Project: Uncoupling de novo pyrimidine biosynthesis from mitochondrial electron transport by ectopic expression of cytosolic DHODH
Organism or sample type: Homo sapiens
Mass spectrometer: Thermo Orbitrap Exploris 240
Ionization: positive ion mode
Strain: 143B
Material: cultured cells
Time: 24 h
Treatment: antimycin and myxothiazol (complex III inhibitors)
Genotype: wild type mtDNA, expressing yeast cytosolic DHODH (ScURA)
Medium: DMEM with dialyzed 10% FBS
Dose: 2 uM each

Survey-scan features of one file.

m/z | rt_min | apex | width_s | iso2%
841.619 | 10.15 | 8.3e4 | 8 | -
857.070 | 10.15 | 7.6e4 | 21 | -
739.511 | 10.15 | 6.9e4 | 17 | -
606.085 | 10.17 | 3.8e5 | 10 | -
505.974 | 10.18 | 7.9e5 | 11 | -
112.051 | 10.18 | 6.9e4 | 14 | -
322.993 | 10.18 | 6.7e4 | 12 | -
527.956 | 10.20 | 2.1e5 | 12 | -
780.066 | 10.20 | 1.7e5 | 18 | -
362.985 | 10.20 | 1.6e5 | 18 | -
659.957 | 10.20 | 8.7e4 | 11 | -
681.939 | 10.20 | 7.8e4 | 10 | -
156.981 | 10.20 | 7.7e4 | 186 | -
539.912 | 10.20 | 6.9e4 | 8 | -
212.089 | 10.21 | 8.3e4 | 24 | -
527.943 | 10.21 | 6.2e4 | 13 | -
341.003 | 10.23 | 2.2e5 | 15 | -
505.962 | 10.23 | 1.9e5 | 11 | -
240.144 | 10.23 | 1.1e5 | 7 | -
369.250 | 10.24 | 8.1e5 | 13 | -
185.128 | 10.24 | 4.1e5 | 13 | -
384.967 | 10.24 | 8.6e4 | 17 | -
659.517 | 10.26 | 7.8e4 | 6 | -
710.057 | 10.26 | 7.0e4 | 10 | -
845.298 | 10.26 | 6.6e4 | 12 | -
164.128 | 10.29 | 1.3e5 | 15 | -
266.967 | 10.29 | 7.8e4 | 24 | -
185.630 | 10.29 | 7.5e4 | 14 | -
189.160 | 10.31 | 8.0e5 | 11 | -
357.250 | 10.31 | 9.6e4 | 14 | -
371.014 | 10.31 | 9.0e4 | 9 | -
845.155 | 10.31 | 6.6e4 | 35 | -
306.093 | 10.32 | 2.0e5 | 8 | -
328.075 | 10.32 | 1.1e5 | 8 | -
739.762 | 10.34 | 1.1e5 | 6 | -
261.121 | 10.34 | 6.7e4 | 31 | -
236.957 | 10.37 | 1.0e5 | 35 | -
789.012 | 10.37 | 9.6e4 | 25 | -
318.912 | 10.37 | 8.1e4 | 24 | -
424.102 | 10.38 | 1.3e5 | 8 | -
142.948 | 10.42 | 5.1e5 | 27 | -
146.165 | 10.42 | 4.0e5 | 12 | -
164.930 | 10.42 | 3.6e5 | 19 | -
128.954 | 10.42 | 2.2e5 | 17 | -
213.639 | 10.42 | 6.2e4 | 9 | -
262.907 | 10.46 | 3.9e5 | 19 | -
243.158 | 10.46 | 1.5e5 | 16 | -
186.912 | 10.46 | 1.4e5 | 13 | -
382.866 | 10.46 | 1.3e5 | 9 | -
340.894 | 10.46 | 1.3e5 | 20 | -
284.889 | 10.46 | 1.3e5 | 11 | -
788.811 | 10.46 | 1.1e5 | 23 | -
226.904 | 10.46 | 6.5e4 | 8 | -
788.945 | 10.54 | 9.3e4 | 27 | -
625.006 | 10.57 | 2.6e5 | 13 | -
240.144 | 10.57 | 1.1e5 | 6 | -
212.088 | 10.57 | 7.1e4 | 9 | -
739.824 | 10.59 | 1.0e5 | 23 | -
621.942 | 10.59 | 8.6e4 | 12 | -
788.678 | 10.59 | 7.8e4 | 13 | -
603.024 | 10.61 | 8.2e5 | 11 | 6
845.226 | 10.61 | 1.0e5 | 11 | -
757.006 | 10.61 | 9.5e4 | 9 | -
212.089 | 10.61 | 8.9e4 | 14 | -
778.988 | 10.61 | 8.0e4 | 11 | -
739.887 | 10.61 | 7.7e4 | 9 | -
643.944 | 10.61 | 6.5e4 | 14 | -
589.944 | 10.61 | 6.3e4 | 15 | -
405.010 | 10.62 | 9.9e5 | 9 | -
581.042 | 10.62 | 2.6e5 | 10 | -
596.945 | 10.62 | 1.7e5 | 12 | 41
66.452 | 10.62 | 8.5e4 | 9 | -
583.926 | 10.62 | 7.6e4 | 13 | -
562.994 | 10.62 | 7.4e4 | 11 | -
705.140 | 10.62 | 7.2e4 | 8 | -
567.962 | 10.64 | 3.1e5 | 16 | -
563.978 | 10.64 | 2.5e5 | 11 | 19
422.036 | 10.64 | 2.4e5 | 10 | -
699.962 | 10.64 | 1.4e5 | 14 | -
213.095 | 10.64 | 9.9e4 | 11 | -
212.102 | 10.64 | 9.4e4 | 23 | -
845.369 | 10.64 | 8.3e4 | 8 | -
545.980 | 10.65 | 9.8e5 | 13 | 4
133.097 | 10.65 | 5.6e5 | 17 | -
561.944 | 10.65 | 1.5e5 | 13 | -
545.968 | 10.65 | 1.3e5 | 14 | -
115.087 | 10.65 | 1.1e5 | 18 | -
659.825 | 10.65 | 1.0e5 | 5 | -
706.370 | 10.65 | 6.4e4 | 11 | -
659.594 | 10.65 | 6.1e4 | 9 | -
116.071 | 10.67 | 2.6e5 | 19 | -
739.637 | 10.67 | 1.3e5 | 33 | -
196.118 | 10.68 | 5.7e5 | 23 | -
721.946 | 10.70 | 8.8e4 | 17 | -
845.298 | 10.70 | 8.6e4 | 9 | -
161.128 | 10.71 | 6.2e5 | 13 | -
144.102 | 10.71 | 9.0e4 | 13 | -
788.878 | 10.75 | 1.2e5 | 17 | -
212.100 | 10.75 | 1.1e5 | 17 | -
212.103 | 10.75 | 6.0e4 | 9 | -
789.079 | 10.78 | 9.6e4 | 19 | -
194.085 | 10.81 | 9.4e5 | 4 | -
617.823 | 10.81 | 6.1e4 | 17 | -
186.912 | 10.86 | 7.2e4 | 28 | -
262.907 | 10.89 | 6.6e5 | 4 | -
164.930 | 10.89 | 3.0e5 | 27 | -
382.866 | 10.89 | 2.5e5 | 4 | -
284.889 | 10.89 | 1.1e5 | 6 | -
240.925 | 10.89 | 1.1e5 | 4 | -
278.881 | 10.89 | 7.8e4 | 8 | -
176.971 | 10.92 | 7.8e5 | 55 | -
845.227 | 10.95 | 7.6e4 | 8 | -
74.097 | 10.97 | 7.7e4 | 9 | -
146.165 | 10.98 | 4.4e5 | 24 | -
137.065 | 10.98 | 6.3e4 | 19 | -
857.571 | 11.00 | 6.6e4 | 7 | -
176.971 | 11.01 | 9.4e5 | 6 | -
97.991 | 11.01 | 1.6e5 | 283 | -
739.699 | 11.03 | 9.0e4 | 18 | -
845.441 | 11.03 | 7.9e4 | 31 | -
788.745 | 11.03 | 7.3e4 | 7 | -
845.370 | 11.03 | 6.6e4 | 9 | -
340.894 | 11.04 | 2.0e5 | 31 | -
841.785 | 11.04 | 6.7e4 | 10 | -
216.632 | 11.06 | 1.1e5 | 10 | -
137.069 | 11.08 | 5.8e5 | 8 | -
137.067 | 11.08 | 2.8e5 | 4 | -
739.762 | 11.08 | 1.0e5 | 9 | -
789.079 | 11.08 | 9.2e4 | 16 | -
137.066 | 11.09 | 1.1e5 | 6 | -
158.986 | 11.09 | 1.0e5 | 189 | -
137.074 | 11.11 | 2.7e5 | 17 | -
318.912 | 11.11 | 1.2e5 | 33 | -
240.144 | 11.11 | 1.2e5 | 15 | -
617.948 | 11.11 | 6.9e4 | 7 | -
246.181 | 11.12 | 1.0e6 | 13 | -
138.068 | 11.12 | 2.9e5 | 16 | -
157.170 | 11.12 | 1.9e5 | 39 | -
123.040 | 11.12 | 1.1e5 | 250 | -
362.876 | 11.12 | 8.1e4 | 31 | -
264.899 | 11.12 | 6.5e4 | 29 | -
714.977 | 11.14 | 1.3e5 | 5 | -
240.144 | 11.15 | 1.3e5 | 13 | -
276.931 | 11.15 | 7.3e4 | 136 | -
841.868 | 11.15 | 7.1e4 | 22 | -
255.098 | 11.17 | 4.9e5 | 18 | -
157.989 | 11.17 | 1.2e5 | 250 | -
714.393 | 11.20 | 7.4e4 | 7 | -
464.018 | 11.20 | 6.1e4 | 7 | -
344.059 | 11.22 | 9.4e5 | 9 | -
367.135 | 11.22 | 3.8e5 | 7 | -
137.068 | 11.22 | 2.7e5 | 15 | -
366.041 | 11.22 | 1.6e5 | 9 | -
542.005 | 11.22 | 1.3e5 | 9 | -
137.076 | 11.22 | 1.0e5 | 17 | -
325.161 | 11.22 | 6.9e4 | 11 | -
520.023 | 11.23 | 1.6e5 | 8 | -
304.066 | 11.23 | 1.4e5 | 9 | -
788.812 | 11.23 | 9.1e4 | 8 | -
360.033 | 11.25 | 9.9e4 | 7 | -
739.762 | 11.26 | 6.5e4 | 6 | -
213.095 | 11.26 | 6.5e4 | 6 | -
779.519 | 11.28 | 2.1e5 | 4 | -
188.176 | 11.29 | 3.7e5 | 39 | -
841.785 | 11.32 | 9.3e4 | 20 | -
198.953 | 11.34 | 1.0e6 | 26 | -
788.945 | 11.34 | 8.5e4 | 28 | -
240.144 | 11.36 | 1.1e5 | 15 | -
389.023 | 11.37 | 9.2e4 | 18 | -
213.094 | 11.37 | 9.1e4 | 9 | -
89.107 | 11.39 | 1.0e5 | 48 | -
345.059 | 11.40 | 6.2e5 | 15 | -
358.201 | 11.40 | 4.8e5 | 10 | -
191.077 | 11.40 | 1.9e5 | 15 | -
543.005 | 11.40 | 1.6e5 | 19 | -
169.095 | 11.40 | 1.6e5 | 15 | -
361.024 | 11.40 | 6.5e4 | 13 | -
617.949 | 11.40 | 6.5e4 | 10 | -
367.041 | 11.42 | 2.4e5 | 17 | -
130.086 | 11.43 | 7.8e5 | 13 | -
84.081 | 11.43 | 3.7e5 | 17 | -
355.155 | 11.43 | 1.4e5 | 14 | -
158.165 | 11.43 | 1.0e5 | 56 | -
212.102 | 11.43 | 7.6e4 | 23 | -
465.018 | 11.43 | 7.1e4 | 20 | -
469.182 | 11.43 | 6.2e4 | 9 | -
323.077 | 11.45 | 1.5e5 | 16 | -
378.997 | 11.45 | 6.5e4 | 12 | -
788.811 | 11.45 | 6.5e4 | 10 | -
198.953 | 11.47 | 1.0e6 | 8 | -
499.041 | 11.47 | 3.4e5 | 16 | -
128.071 | 11.47 | 1.2e5 | 48 | -
102.091 | 11.47 | 8.1e4 | 27 | -
521.023 | 11.48 | 3.2e5 | 18 | -
212.089 | 11.48 | 7.2e4 | 33 | -
696.988 | 11.50 | 1.0e5 | 20 | -
212.089 | 11.51 | 6.7e4 | 22 | -
213.095 | 11.53 | 7.9e4 | 7 | -
739.763 | 11.58 | 6.8e4 | 9 | -
789.012 | 11.59 | 1.1e5 | 13 | -
